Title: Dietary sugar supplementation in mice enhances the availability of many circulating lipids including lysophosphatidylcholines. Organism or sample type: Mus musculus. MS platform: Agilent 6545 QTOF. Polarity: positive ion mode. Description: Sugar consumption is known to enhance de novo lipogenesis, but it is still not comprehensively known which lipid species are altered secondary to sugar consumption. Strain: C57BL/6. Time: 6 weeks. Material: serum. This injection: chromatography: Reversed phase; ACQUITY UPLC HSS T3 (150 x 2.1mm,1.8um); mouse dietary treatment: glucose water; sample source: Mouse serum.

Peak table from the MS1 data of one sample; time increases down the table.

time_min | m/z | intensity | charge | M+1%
1.28 | 243.7 | 3.9e2 | - | -
1.28 | 649.2 | 3.4e2 | - | -
1.29 | 163.1 | 1.1e3 | - | -
1.29 | 585.4 | 4.3e2 | - | -
1.30 | 202.2 | 1.3e3 | - | -
1.30 | 233.1 | 8.2e2 | - | -
1.30 | 487.3 | 4.2e2 | - | -
1.32 | 248.1 | 1.5e3 | - | -
1.32 | 290.2 | 4.2e2 | - | -
1.32 | 214.1 | 3.8e2 | - | -
1.32 | 232.1 | 6.9e2 | - | -
1.32 | 199.1 | 6.6e2 | - | -
1.32 | 241.2 | 6.5e2 | - | -
1.32 | 229.1 | 6.3e2 | - | -
1.32 | 179.1 | 4.4e2 | - | -
1.32 | 212.1 | 3.9e2 | - | -
1.32 | 237.1 | 3.3e2 | - | -
1.32 | 235.1 | 3.1e2 | - | -
1.33 | 151.1 | 1.4e3 | - | -
1.33 | 196.1 | 1.2e3 | - | -
1.33 | 388.2 | 1.1e3 | - | -
1.33 | 171.1 | 9.6e2 | - | -
1.33 | 182.1 | 8.1e2 | - | -
1.33 | 174.1 | 7.0e2 | - | -
1.33 | 150.1 | 6.5e2 | - | -
1.33 | 194.1 | 6.0e2 | - | -
1.33 | 220.9 | 5.1e2 | - | -
1.33 | 239.2 | 4.9e2 | - | -
1.33 | 182.1 | 4.5e2 | - | -
1.33 | 215.1 | 4.3e2 | - | -
1.33 | 276.1 | 4.2e2 | - | -
1.33 | 172.1 | 3.6e2 | - | -
1.33 | 474.3 | 3.5e2 | - | -
1.33 | 238.1 | 3.3e2 | - | -
1.33 | 489.3 | 3.2e2 | - | -
1.33 | 267.2 | 3.1e2 | - | -
1.34 | 158.1 | 1.4e3 | - | -
1.34 | 185.1 | 1.3e3 | - | -
1.34 | 174.1 | 9.2e2 | - | -
1.34 | 152.1 | 8.6e2 | - | -
